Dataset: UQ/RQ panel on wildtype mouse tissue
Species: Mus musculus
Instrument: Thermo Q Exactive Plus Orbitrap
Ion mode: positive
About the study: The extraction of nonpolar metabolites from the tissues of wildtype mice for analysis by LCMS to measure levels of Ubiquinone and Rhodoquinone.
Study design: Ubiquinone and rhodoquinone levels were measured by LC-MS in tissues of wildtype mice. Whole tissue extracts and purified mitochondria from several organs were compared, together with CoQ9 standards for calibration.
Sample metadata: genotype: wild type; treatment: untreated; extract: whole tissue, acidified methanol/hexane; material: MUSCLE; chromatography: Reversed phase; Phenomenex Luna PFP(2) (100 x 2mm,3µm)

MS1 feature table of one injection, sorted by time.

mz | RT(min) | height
731.424 | 8.93 | 2.7e4
798.671 | 8.93 | 2.6e4
705.502 | 8.93 | 2.6e4
602.601 | 8.93 | 2.6e4
812.620 | 8.93 | 2.4e4
683.447 | 8.93 | 2.4e4
792.541 | 8.93 | 2.4e4
849.597 | 8.93 | 2.4e4
734.557 | 8.93 | 2.3e4
769.612 | 8.93 | 2.3e4
733.550 | 8.93 | 2.3e4
729.528 | 8.93 | 2.2e4
848.627 | 8.93 | 2.1e4
704.514 | 8.93 | 2.0e4
646.625 | 8.93 | 2.0e4
672.519 | 8.93 | 2.0e4
797.548 | 8.94 | 2.0e4
622.434 | 8.94 | 2.0e4
635.433 | 8.94 | 2.0e4
947.703 | 8.95 | 3.9e4
949.692 | 8.95 | 3.8e4
605.413 | 8.95 | 3.4e4
671.473 | 8.95 | 3.1e4
683.433 | 8.95 | 2.3e4
825.575 | 8.95 | 2.1e4
701.409 | 8.96 | 3.5e4
833.424 | 8.96 | 2.4e4
965.734 | 8.96 | 2.0e4
949.676 | 8.97 | 3.7e4
902.698 | 8.97 | 3.0e4
930.698 | 8.97 | 2.8e4
821.611 | 8.97 | 2.2e4
691.492 | 8.97 | 2.1e4
733.552 | 8.97 | 2.1e4
716.557 | 8.97 | 2.0e4
851.588 | 8.97 | 2.3e4
949.689 | 8.98 | 4.7e4
757.445 | 8.98 | 4.4e4
959.713 | 8.98 | 3.3e4
963.704 | 8.98 | 3.1e4
829.617 | 8.98 | 3.0e4
809.550 | 8.98 | 2.9e4
969.743 | 8.98 | 2.7e4
786.591 | 8.98 | 2.5e4
688.528 | 8.98 | 2.4e4
705.510 | 8.98 | 2.4e4
838.603 | 8.98 | 2.4e4
600.471 | 8.98 | 2.1e4
832.638 | 8.98 | 2.0e4
929.687 | 8.99 | 5.2e4
701.400 | 8.99 | 4.4e4
814.638 | 8.99 | 3.2e4
957.698 | 8.99 | 2.5e4
968.714 | 8.99 | 2.1e4
751.507 | 8.99 | 2.1e4
855.643 | 8.99 | 5.5e4
785.575 | 8.99 | 4.5e4
837.588 | 8.99 | 3.9e4
803.606 | 8.99 | 3.5e4
693.467 | 8.99 | 3.1e4
942.717 | 8.99 | 3.1e4
880.609 | 8.99 | 2.9e4
836.575 | 8.99 | 2.9e4
890.652 | 8.99 | 2.9e4
774.563 | 8.99 | 2.9e4
864.636 | 8.99 | 2.8e4
900.682 | 8.99 | 2.7e4
847.633 | 8.99 | 2.7e4
783.600 | 8.99 | 2.6e4
658.511 | 8.99 | 2.6e4
828.604 | 8.99 | 2.5e4
812.629 | 8.99 | 2.4e4
734.561 | 8.99 | 2.1e4
948.691 | 8.99 | 2.1e4
771.607 | 8.99 | 2.0e4
839.664 | 8.99 | 4.2e4
691.498 | 8.99 | 2.7e4
753.500 | 8.99 | 2.5e4
731.408 | 8.99 | 2.3e4
960.717 | 8.99 | 2.1e4
767.523 | 8.99 | 2.0e4
926.706 | 9.00 | 5.4e4
899.717 | 9.00 | 5.3e4
952.699 | 9.00 | 4.0e4
950.679 | 9.00 | 3.6e4
800.570 | 9.00 | 3.4e4
946.728 | 9.00 | 3.3e4
829.627 | 9.00 | 3.2e4
965.716 | 9.00 | 3.0e4
802.608 | 9.00 | 2.9e4
731.421 | 9.00 | 2.9e4
853.598 | 9.00 | 2.6e4
838.616 | 9.00 | 2.3e4
602.606 | 9.00 | 2.3e4
821.596 | 9.00 | 2.2e4
831.639 | 9.00 | 2.1e4
962.733 | 9.00 | 2.1e4
671.463 | 9.01 | 2.2e4
649.452 | 9.01 | 3.8e4
727.458 | 9.01 | 2.3e4
965.728 | 9.02 | 3.0e4
803.613 | 9.02 | 2.7e4
828.624 | 9.02 | 2.4e4
853.612 | 9.02 | 2.1e4
833.588 | 9.03 | 2.0e4
843.684 | 9.03 | 3.2e4
691.495 | 9.03 | 2.3e4
811.583 | 9.03 | 3.3e4
760.583 | 9.03 | 2.9e4
825.585 | 9.03 | 2.9e4
774.571 | 9.03 | 2.4e4
786.598 | 9.03 | 2.4e4
847.620 | 9.03 | 2.3e4
839.668 | 9.03 | 3.5e4
947.726 | 9.04 | 3.8e4
657.512 | 9.04 | 2.8e4
851.577 | 9.04 | 2.5e4
930.679 | 9.04 | 2.5e4
737.550 | 9.04 | 2.4e4
815.640 | 9.04 | 2.3e4
707.479 | 9.04 | 2.2e4
874.804 | 9.04 | 2.1e4
759.573 | 9.04 | 3.1e4
942.727 | 9.04 | 2.8e4
955.723 | 9.04 | 2.7e4
792.553 | 9.04 | 2.2e4
681.495 | 9.04 | 2.7e4
839.650 | 9.05 | 4.2e4
965.713 | 9.05 | 3.3e4
829.617 | 9.05 | 3.2e4
888.738 | 9.05 | 3.0e4
880.635 | 9.05 | 2.8e4
639.412 | 9.05 | 2.7e4
963.709 | 9.05 | 2.6e4
864.628 | 9.05 | 2.6e4
809.562 | 9.05 | 2.5e4
849.601 | 9.05 | 2.4e4
646.620 | 9.05 | 2.1e4
853.729 | 9.05 | 2.1e4
849.588 | 9.05 | 2.1e4
751.516 | 9.05 | 2.0e4
947.712 | 9.06 | 3.5e4
688.521 | 9.06 | 2.4e4
758.587 | 9.06 | 2.2e4
840.684 | 9.06 | 3.1e4
683.446 | 9.06 | 2.6e4
707.475 | 9.06 | 2.0e4
677.477 | 9.06 | 4.1e4
825.576 | 9.06 | 3.0e4
793.564 | 9.06 | 2.8e4
648.478 | 9.06 | 2.5e4
880.607 | 9.06 | 2.4e4
661.442 | 9.06 | 2.2e4
815.645 | 9.07 | 2.5e4
809.549 | 9.07 | 2.3e4
838.604 | 9.07 | 2.1e4
616.626 | 9.07 | 4.8e4
929.685 | 9.07 | 4.3e4
872.742 | 9.07 | 3.3e4
731.408 | 9.07 | 2.0e4
899.725 | 9.07 | 5.2e4
701.410 | 9.07 | 4.6e4
916.696 | 9.07 | 4.1e4
605.410 | 9.07 | 3.7e4
837.585 | 9.07 | 3.7e4
901.672 | 9.07 | 3.3e4
827.604 | 9.07 | 3.1e4
955.737 | 9.07 | 2.7e4
948.707 | 9.07 | 2.2e4
959.709 | 9.07 | 2.2e4
631.543 | 9.07 | 2.1e4
877.609 | 9.07 | 2.1e4
777.573 | 9.07 | 2.1e4
705.506 | 9.07 | 2.1e4
733.541 | 9.07 | 2.0e4
972.741 | 9.07 | 2.0e4
842.697 | 9.07 | 3.7e4
785.568 | 9.07 | 3.5e4
811.574 | 9.07 | 3.0e4
946.727 | 9.07 | 2.8e4
757.593 | 9.07 | 2.7e4
789.597 | 9.07 | 2.4e4
862.614 | 9.07 | 2.2e4
833.593 | 9.07 | 2.0e4
965.727 | 9.08 | 2.8e4
751.505 | 9.08 | 2.0e4
691.496 | 9.08 | 2.1e4
847.627 | 9.09 | 2.3e4
813.611 | 9.09 | 5.1e4
926.701 | 9.09 | 4.9e4
967.695 | 9.09 | 3.2e4
853.594 | 9.09 | 2.7e4
809.557 | 9.09 | 2.2e4
900.685 | 9.09 | 2.2e4
755.549 | 9.09 | 2.1e4
977.705 | 9.09 | 2.1e4
716.559 | 9.09 | 2.0e4
646.759 | 9.09 | 2.0e4
672.536 | 9.09 | 2.0e4
945.730 | 9.09 | 4.6e4
732.550 | 9.09 | 3.8e4
872.753 | 9.09 | 3.4e4
759.576 | 9.09 | 3.4e4
845.619 | 9.09 | 3.3e4
969.725 | 9.09 | 3.0e4
837.590 | 9.09 | 2.9e4
963.721 | 9.09 | 2.9e4
648.473 | 9.09 | 2.9e4
829.622 | 9.09 | 2.8e4
851.594 | 9.09 | 2.5e4
757.573 | 9.09 | 2.4e4
753.493 | 9.09 | 2.3e4
707.486 | 9.09 | 2.3e4
683.449 | 9.09 | 2.1e4
948.722 | 9.09 | 2.1e4
731.422 | 9.09 | 2.1e4
833.585 | 9.09 | 2.0e4
788.599 | 9.10 | 2.5e4
605.416 | 9.10 | 3.0e4
645.445 | 9.10 | 2.3e4
705.506 | 9.10 | 2.0e4
890.649 | 9.10 | 2.4e4
701.399 | 9.11 | 4.0e4
880.609 | 9.11 | 2.8e4
949.671 | 9.12 | 4.4e4
840.674 | 9.12 | 2.8e4
890.643 | 9.12 | 2.5e4
730.554 | 9.12 | 2.2e4
814.639 | 9.12 | 3.3e4
942.732 | 9.12 | 3.4e4
671.468 | 9.12 | 3.3e4
802.605 | 9.12 | 3.3e4
965.725 | 9.12 | 2.6e4
616.463 | 9.12 | 2.5e4
955.737 | 9.12 | 2.4e4
755.566 | 9.12 | 2.3e4
659.528 | 9.12 | 2.2e4
839.662 | 9.12 | 4.7e4
906.654 | 9.12 | 4.2e4
853.591 | 9.12 | 3.1e4
959.711 | 9.12 | 2.9e4
657.516 | 9.12 | 2.8e4
838.604 | 9.12 | 2.7e4
930.680 | 9.12 | 2.5e4
954.738 | 9.12 | 2.4e4
691.489 | 9.12 | 2.3e4
964.724 | 9.12 | 2.1e4
796.537 | 9.12 | 2.1e4
702.401 | 9.12 | 2.0e4
723.503 | 9.13 | 2.2e4
679.466 | 9.14 | 3.4e4
788.608 | 9.14 | 3.2e4
748.539 | 9.14 | 2.4e4
797.552 | 9.14 | 2.4e4
930.701 | 9.14 | 2.4e4
825.584 | 9.14 | 2.2e4
727.471 | 9.14 | 2.0e4
800.574 | 9.14 | 2.6e4
733.550 | 9.14 | 2.2e4
815.651 | 9.14 | 2.4e4
833.589 | 9.14 | 2.0e4
675.501 | 9.15 | 3.4e4
837.596 | 9.15 | 3.3e4
770.624 | 9.15 | 2.9e4
731.407 | 9.15 | 2.5e4
851.577 | 9.15 | 2.2e4
821.598 | 9.15 | 2.2e4
804.605 | 9.15 | 2.1e4
661.455 | 9.15 | 2.1e4
973.736 | 9.15 | 2.0e4
929.691 | 9.15 | 4.9e4
949.683 | 9.15 | 4.5e4
906.660 | 9.15 | 4.5e4
901.680 | 9.15 | 3.7e4
811.581 | 9.15 | 3.7e4
839.649 | 9.15 | 3.6e4
813.615 | 9.15 | 3.5e4
954.756 | 9.15 | 2.4e4
900.673 | 9.15 | 2.4e4
793.553 | 9.15 | 2.2e4
796.642 | 9.15 | 2.2e4
861.621 | 9.15 | 2.9e4
957.709 | 9.15 | 2.8e4
969.732 | 9.15 | 2.6e4
888.744 | 9.15 | 2.6e4
797.636 | 9.15 | 2.2e4
635.427 | 9.15 | 2.1e4
880.757 | 9.15 | 2.0e4
673.486 | 9.15 | 4.5e4
967.689 | 9.15 | 2.8e4
820.604 | 9.15 | 2.7e4
847.631 | 9.15 | 2.5e4
830.638 | 9.15 | 2.1e4
926.715 | 9.16 | 3.8e4
838.597 | 9.16 | 2.7e4
688.530 | 9.16 | 2.2e4
833.422 | 9.16 | 2.1e4
970.725 | 9.16 | 2.0e4
786.601 | 9.16 | 2.4e4
842.698 | 9.16 | 3.8e4
796.660 | 9.16 | 2.2e4
661.438 | 9.16 | 2.0e4
631.624 | 9.17 | 5.1e4
916.695 | 9.17 | 4.1e4
947.733 | 9.17 | 3.6e4
757.593 | 9.17 | 3.5e4
843.686 | 9.17 | 3.4e4
760.580 | 9.17 | 3.2e4
890.654 | 9.17 | 3.1e4
849.600 | 9.17 | 2.2e4
789.609 | 9.17 | 2.1e4
955.719 | 9.17 | 2.2e4
769.599 | 9.17 | 2.1e4
677.480 | 9.17 | 3.4e4
638.614 | 9.17 | 2.2e4
812.638 | 9.17 | 2.0e4
809.561 | 9.17 | 2.2e4
645.456 | 9.18 | 2.8e4
949.682 | 9.18 | 5.1e4
799.572 | 9.18 | 5.0e4
813.608 | 9.18 | 4.9e4
839.656 | 9.18 | 4.8e4
872.745 | 9.18 | 4.5e4
604.607 | 9.18 | 4.3e4
840.681 | 9.18 | 3.6e4
814.649 | 9.18 | 3.6e4
944.721 | 9.18 | 3.6e4
699.396 | 9.18 | 3.3e4
829.627 | 9.18 | 3.2e4
946.730 | 9.18 | 3.2e4
671.472 | 9.18 | 3.1e4
961.718 | 9.18 | 3.1e4
797.624 | 9.18 | 2.9e4
815.641 | 9.18 | 2.8e4
631.540 | 9.18 | 2.8e4
721.489 | 9.18 | 2.5e4
793.566 | 9.18 | 2.5e4
609.356 | 9.18 | 2.4e4
623.375 | 9.18 | 2.4e4
853.728 | 9.18 | 2.3e4
705.510 | 9.18 | 2.3e4
633.434 | 9.18 | 2.2e4
674.495 | 9.18 | 2.1e4
659.515 | 9.18 | 2.1e4
796.537 | 9.18 | 2.1e4
691.495 | 9.18 | 2.0e4
645.450 | 9.18 | 3.4e4
696.658 | 9.18 | 2.4e4
960.721 | 9.18 | 2.3e4
952.701 | 9.18 | 3.5e4
786.594 | 9.18 | 2.6e4
750.524 | 9.18 | 2.0e4
967.681 | 9.19 | 3.1e4
965.728 | 9.19 | 2.9e4
888.762 | 9.19 | 2.3e4
828.615 | 9.19 | 2.2e4
602.601 | 9.19 | 2.1e4
880.607 | 9.19 | 3.1e4
737.526 | 9.19 | 2.0e4
621.436 | 9.21 | 4.5e4
947.716 | 9.21 | 3.8e4
788.607 | 9.21 | 3.4e4
901.693 | 9.21 | 3.2e4
761.580 | 9.21 | 2.7e4
688.524 | 9.21 | 2.2e4
783.588 | 9.21 | 2.1e4
950.674 | 9.21 | 2.6e4
967.685 | 9.21 | 2.6e4
631.642 | 9.22 | 4.9e4
629.616 | 9.22 | 3.4e4
675.500 | 9.22 | 3.0e4
900.664 | 9.22 | 2.6e4
786.606 | 9.22 | 2.0e4
622.435 | 9.22 | 2.0e4
899.720 | 9.22 | 5.0e4
621.439 | 9.22 | 4.9e4
839.650 | 9.22 | 3.7e4
969.725 | 9.22 | 3.1e4
930.687 | 9.22 | 2.4e4
797.643 | 9.22 | 2.4e4
600.471 | 9.22 | 2.2e4
874.805 | 9.22 | 2.1e4
761.586 | 9.22 | 2.0e4
888.745 | 9.23 | 2.3e4
975.731 | 9.23 | 2.1e4
753.498 | 9.24 | 2.3e4
839.663 | 9.25 | 3.6e4
901.680 | 9.25 | 3.5e4
827.598 | 9.25 | 3.3e4
942.730 | 9.25 | 3.3e4
817.606 | 9.25 | 3.3e4
788.607 | 9.25 | 3.1e4
955.721 | 9.25 | 2.9e4
963.728 | 9.25 | 2.6e4
631.543 | 9.25 | 2.6e4
639.346 | 9.25 | 2.3e4
973.737 | 9.25 | 2.3e4
809.566 | 9.25 | 2.3e4
800.582 | 9.25 | 2.2e4
971.741 | 9.25 | 2.2e4
